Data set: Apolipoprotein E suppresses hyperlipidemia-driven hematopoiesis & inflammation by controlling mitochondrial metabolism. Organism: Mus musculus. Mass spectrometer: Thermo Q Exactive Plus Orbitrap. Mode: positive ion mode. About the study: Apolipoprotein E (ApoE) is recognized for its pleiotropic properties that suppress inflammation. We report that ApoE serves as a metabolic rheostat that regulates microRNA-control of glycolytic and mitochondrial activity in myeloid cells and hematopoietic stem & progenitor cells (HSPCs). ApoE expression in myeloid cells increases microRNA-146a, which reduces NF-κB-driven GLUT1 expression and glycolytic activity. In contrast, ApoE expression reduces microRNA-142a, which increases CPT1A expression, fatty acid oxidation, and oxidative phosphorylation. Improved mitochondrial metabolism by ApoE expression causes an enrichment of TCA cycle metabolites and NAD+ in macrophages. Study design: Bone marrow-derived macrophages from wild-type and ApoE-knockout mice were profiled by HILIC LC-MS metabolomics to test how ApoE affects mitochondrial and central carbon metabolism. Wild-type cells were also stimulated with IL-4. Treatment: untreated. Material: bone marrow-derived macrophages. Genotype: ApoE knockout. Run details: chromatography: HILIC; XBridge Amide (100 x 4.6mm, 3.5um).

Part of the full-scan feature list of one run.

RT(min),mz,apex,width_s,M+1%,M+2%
10.26,187.0093,5.3e5,26,-,-
10.26,433.0438,4.6e5,60,-,-
10.26,664.9980,3.5e5,15,-,-
10.26,749.9886,3.4e5,36,-,-
10.26,846.0226,3.1e5,15,-,-
10.26,350.7579,3.0e5,16,-,-
10.26,790.0387,2.9e5,11,-,-
10.26,123.0028,2.1e5,18,-,-
10.28,298.0245,1.1e6,16,-,-
10.28,67.2484,9.4e5,117,-,-
10.28,462.0314,7.5e5,11,-,-
10.28,694.0229,7.1e5,10,-,-
10.28,667.4866,7.1e5,36,-,-
10.28,544.0343,6.1e5,13,-,-
10.28,776.0258,6.0e5,10,-,-
10.28,626.0352,5.5e5,11,-,-
10.28,87.7490,5.2e5,116,-,-
10.28,858.0267,4.7e5,8,-,-
10.28,708.0377,4.5e5,11,-,-
10.28,108.2497,4.0e5,114,-,-
10.28,803.5200,2.7e5,13,-,-
10.28,738.9681,2.6e5,8,-,-
10.28,746.9988,1.9e5,10,-,-
10.31,612.0201,1.1e6,11,-,-
10.31,708.4878,7.0e5,13,-,-
10.31,104.9799,4.6e5,34,-,-
10.31,187.0167,4.0e5,33,-,-
10.31,527.4900,3.3e5,20,-,-
10.31,251.0326,2.8e5,33,-,-
10.31,84.6678,2.2e5,41,-,-
10.34,768.5182,2.1e5,10,-,-
10.36,105.0473,3.5e5,15,-,-
10.36,148.0345,2.2e5,8,-,-
10.39,105.0046,4.0e5,18,-,-
10.39,104.9986,3.7e5,11,-,-
10.39,872.4930,3.0e5,10,-,-
10.39,104.0707,2.3e5,31,-,-
10.42,722.5372,5.8e5,10,-,-
10.42,268.9662,3.4e5,11,-,-
10.42,310.0256,2.6e5,23,-,-
